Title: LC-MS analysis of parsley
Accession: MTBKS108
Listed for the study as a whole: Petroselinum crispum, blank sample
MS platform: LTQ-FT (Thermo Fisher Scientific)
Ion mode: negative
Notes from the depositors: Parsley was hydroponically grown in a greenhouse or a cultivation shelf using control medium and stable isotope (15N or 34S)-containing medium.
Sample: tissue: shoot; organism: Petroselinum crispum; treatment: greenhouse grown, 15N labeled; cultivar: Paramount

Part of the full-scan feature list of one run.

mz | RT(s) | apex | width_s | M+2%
581.6048 | 757 | 2.4e4 | 29 | -
526.2153 | 757 | 2.3e4 | 17 | -
1011.3269 | 757 | 2.3e4 | 11 | -
650.0264 | 757 | 2.2e4 | 17 | -
1215.3903 | 757 | 2.1e4 | 12 | -
1013.3426 | 757 | 1.9e4 | 15 | -
1025.3207 | 757 | 1.9e4 | 15 | -
613.9159 | 757 | 1.9e4 | 29 | -
480.4590 | 757 | 1.8e4 | 15 | -
690.6529 | 757 | 1.7e4 | 17 | -
749.2329 | 759 | 9.6e4 | 17 | 7
813.1685 | 759 | 1.7e4 | 26 | -
639.1994 | 761 | 4.7e4 | 25 | 9
881.2751 | 761 | 3.7e4 | 13 | -
243.0493 | 761 | 2.3e4 | 18 | -
521.1521 | 761 | 1.9e4 | 24 | -
479.1621 | 763 | 7.3e4 | 14 | -
551.1836 | 763 | 6.7e4 | 18 | -
719.2229 | 763 | 4.5e4 | 21 | -
721.2385 | 763 | 3.1e4 | 14 | -
611.1215 | 763 | 1.8e4 | 22 | -
339.0745 | 766 | 1.9e4 | 12 | -
691.2280 | 766 | 1.7e4 | 12 | -
1253.4086 | 768 | 6.0e4 | 14 | -
521.1728 | 768 | 2.9e4 | 20 | -
569.1700 | 768 | 1.7e4 | 14 | -
519.1570 | 773 | 3.9e4 | 9 | -
347.0964 | 773 | 3.6e4 | 12 | -
811.2357 | 773 | 3.4e4 | 14 | -
477.0402 | 773 | 2.3e4 | 7 | -
879.2595 | 773 | 1.9e4 | 9 | -
507.0507 | 775 | 1.0e5 | 9 | 5
579.1783 | 775 | 6.9e4 | 11 | -
689.2128 | 775 | 3.9e4 | 11 | -
651.1160 | 775 | 3.5e4 | 11 | -
819.1559 | 775 | 2.9e4 | 7 | -
202.5508 | 775 | 2.7e4 | 9 | -
277.0960 | 775 | 2.6e4 | 11 | -
507.1573 | 777 | 1.0e5 | 14 | -
609.1889 | 777 | 7.8e4 | 8 | -
961.3276 | 777 | 7.0e4 | 8 | -
781.2040 | 777 | 4.1e4 | 10 | -
1251.3898 | 777 | 4.0e4 | 8 | -
207.0514 | 777 | 3.2e4 | 19 | -
535.1523 | 777 | 3.0e4 | 10 | -
1303.4452 | 777 | 2.8e4 | 8 | -
951.3050 | 777 | 2.8e4 | 10 | 30
781.1887 | 777 | 2.8e4 | 10 | -
439.0864 | 777 | 2.7e4 | 11 | -
921.2944 | 777 | 2.2e4 | 8 | -
993.2330 | 777 | 2.2e4 | 6 | -
1059.3248 | 777 | 2.1e4 | 10 | -
1123.3174 | 777 | 1.9e4 | 6 | -
863.2686 | 777 | 1.9e4 | 8 | -
1033.2999 | 779 | 7.3e4 | 8 | -
819.2624 | 779 | 6.2e4 | 8 | -
249.4117 | 779 | 3.2e4 | 6 | -
581.5970 | 779 | 2.7e4 | 10 | -
526.2081 | 779 | 2.5e4 | 10 | -
650.0190 | 779 | 2.5e4 | 16 | -
526.2164 | 779 | 2.3e4 | 25 | -
374.1160 | 779 | 2.2e4 | 9 | -
405.0939 | 779 | 2.2e4 | 25 | -
690.6433 | 779 | 1.9e4 | 21 | -
1381.2439 | 779 | 1.8e4 | 12 | -
480.4522 | 779 | 1.8e4 | 16 | -
581.6060 | 781 | 2.4e4 | 28 | -
673.1975 | 781 | 1.9e4 | 12 | -
747.1757 | 781 | 1.8e4 | 16 | -
202.5511 | 783 | 9.9e4 | 23 | -
243.4154 | 783 | 2.0e4 | 19 | -
227.7462 | 787 | 4.5e4 | 10 | -
1071.3027 | 789 | 1.8e4 | 21 | -
1381.2726 | 789 | 1.8e4 | 21 | -
129.0396 | 791 | 7.6e4 | 18 | -
193.5573 | 791 | 5.4e4 | 19 | -
193.5588 | 791 | 5.1e4 | 19 | -
683.2093 | 791 | 4.8e4 | 23 | -
243.4162 | 791 | 4.6e4 | 16 | -
113.7041 | 791 | 4.3e4 | 19 | -
170.5546 | 791 | 3.5e4 | 18 | -
170.5556 | 791 | 3.0e4 | 18 | -
341.6176 | 791 | 2.8e4 | 19 | -
365.1224 | 791 | 2.7e4 | 18 | -
727.2156 | 794 | 4.1e4 | 21 | -
341.6130 | 794 | 2.9e4 | 19 | -
581.6376 | 794 | 2.4e4 | 12 | -
650.0627 | 794 | 2.3e4 | 7 | -
613.9471 | 794 | 2.0e4 | 14 | -
480.4856 | 794 | 1.9e4 | 12 | -
729.2102 | 796 | 8.1e4 | 18 | -
903.2663 | 798 | 5.5e4 | 18 | -
377.0860 | 798 | 4.5e4 | 33 | 33
732.2086 | 798 | 4.3e4 | 18 | -
1233.4007 | 800 | 7.4e4 | 13 | 21
1074.3271 | 800 | 5.2e4 | 14 | -
1245.3846 | 800 | 4.5e4 | 13 | -
1061.3193 | 800 | 3.9e4 | 15 | 38
526.2288 | 800 | 3.2e4 | 10 | -
1416.4454 | 800 | 2.2e4 | 13 | -
831.2882 | 800 | 2.0e4 | 15 | -
773.2203 | 800 | 1.8e4 | 11 | -
489.1728 | 800 | 1.7e4 | 11 | -
933.2934 | 803 | 7.9e4 | 14 | -
439.0765 | 803 | 6.1e4 | 38 | -
781.2044 | 803 | 4.8e4 | 18 | -
581.6207 | 803 | 3.2e4 | 25 | -
845.2770 | 803 | 2.6e4 | 13 | -
579.1783 | 803 | 2.1e4 | 16 | -
192.0590 | 803 | 1.7e4 | 8 | -
909.2697 | 804 | 9.0e4 | 10 | -
591.1779 | 804 | 7.1e4 | 11 | -
1245.8874 | 804 | 3.3e4 | 17 | -
1123.3147 | 804 | 2.8e4 | 16 | -
1251.3886 | 804 | 2.0e4 | 8 | -
1105.0524 | 804 | 1.8e4 | 24 | -
191.0543 | 806 | 6.9e4 | 7 | -
551.1830 | 806 | 6.1e4 | 11 | -
781.1885 | 806 | 5.7e4 | 30 | -
711.2196 | 806 | 5.7e4 | 11 | -
1053.3351 | 806 | 4.0e4 | 11 | -
437.6430 | 806 | 3.2e4 | 11 | -
231.7454 | 806 | 2.7e4 | 7 | -
291.7699 | 806 | 2.5e4 | 7 | -
1155.3519 | 806 | 2.3e4 | 11 | -
1326.4108 | 806 | 1.9e4 | 11 | -
1121.3003 | 806 | 1.9e4 | 20 | -
1379.4564 | 808 | 5.3e4 | 11 | 30
347.6119 | 808 | 4.6e4 | 5 | -
531.1568 | 808 | 4.2e4 | 24 | -
736.6967 | 808 | 3.1e4 | 13 | -
480.4604 | 808 | 3.0e4 | 22 | -
178.0613 | 808 | 2.9e4 | 13 | -
984.2928 | 808 | 2.6e4 | 11 | -
813.2346 | 808 | 2.1e4 | 11 | -
347.6170 | 808 | 2.1e4 | 7 | -
713.2358 | 808 | 2.0e4 | 15 | -
373.1353 | 808 | 1.9e4 | 32 | -
267.0910 | 808 | 1.9e4 | 9 | -
266.5860 | 810 | 9.8e4 | 18 | -
533.1608 | 810 | 7.2e4 | 22 | -
925.2430 | 810 | 6.9e4 | 14 | -
503.1618 | 810 | 6.1e4 | 20 | -
581.6062 | 810 | 4.3e4 | 13 | -
650.0292 | 810 | 4.0e4 | 11 | -
552.5253 | 810 | 3.1e4 | 22 | -
943.2403 | 810 | 2.6e4 | 13 | -
1267.3588 | 812 | 5.5e4 | 13 | -
526.2369 | 812 | 4.6e4 | 18 | -
736.7227 | 812 | 3.1e4 | 18 | -
690.6775 | 812 | 3.1e4 | 11 | -
526.2450 | 812 | 2.3e4 | 13 | -
581.6369 | 812 | 2.3e4 | 18 | -
850.0553 | 812 | 2.2e4 | 35 | -
442.0379 | 812 | 2.1e4 | 18 | -
693.2079 | 812 | 1.9e4 | 9 | -
650.0621 | 812 | 1.7e4 | 20 | -
191.5597 | 814 | 9.7e4 | 14 | -
127.7078 | 814 | 6.0e4 | 10 | -
191.5613 | 814 | 4.6e4 | 12 | -
1007.3293 | 814 | 2.5e4 | 22 | -
442.0331 | 814 | 2.2e4 | 12 | -
127.7073 | 814 | 2.2e4 | 16 | -
565.1621 | 814 | 2.1e4 | 26 | -
789.3270 | 814 | 2.0e4 | 22 | -
409.2905 | 814 | 2.0e4 | 14 | -
356.4793 | 814 | 1.9e4 | 14 | -
381.0628 | 814 | 1.9e4 | 18 | -
334.8749 | 814 | 1.8e4 | 16 | -
1227.8271 | 814 | 1.8e4 | 26 | -
1105.3052 | 816 | 8.9e4 | 22 | 19
581.6148 | 816 | 4.8e4 | 18 | -
650.0397 | 816 | 4.8e4 | 18 | -
650.0486 | 816 | 4.1e4 | 12 | -
526.2301 | 816 | 3.8e4 | 10 | -
613.9355 | 816 | 3.7e4 | 18 | -
736.7082 | 816 | 3.7e4 | 16 | -
480.4679 | 816 | 3.3e4 | 14 | -
690.6646 | 816 | 3.3e4 | 16 | -
480.4744 | 816 | 3.2e4 | 12 | -
552.5343 | 816 | 3.0e4 | 10 | -
552.5427 | 816 | 2.6e4 | 22 | -
850.0419 | 816 | 2.4e4 | 15 | -
667.2295 | 816 | 2.0e4 | 16 | -
665.2138 | 818 | 9.6e4 | 18 | -
605.1566 | 818 | 9.2e4 | 14 | -
526.2189 | 818 | 4.7e4 | 48 | -
581.6257 | 818 | 4.4e4 | 20 | -
613.9212 | 818 | 3.4e4 | 28 | -
442.0266 | 818 | 2.1e4 | 25 | -
409.2861 | 818 | 2.0e4 | 40 | -
650.0200 | 820 | 4.6e4 | 12 | -
526.2119 | 820 | 4.5e4 | 10 | -
613.9112 | 820 | 4.0e4 | 20 | -
480.4545 | 820 | 3.4e4 | 22 | -
736.6858 | 820 | 3.3e4 | 12 | -
690.6521 | 820 | 3.2e4 | 27 | -
442.0202 | 820 | 2.2e4 | 20 | -
723.2183 | 820 | 2.0e4 | 14 | -
409.2791 | 820 | 1.9e4 | 22 | -
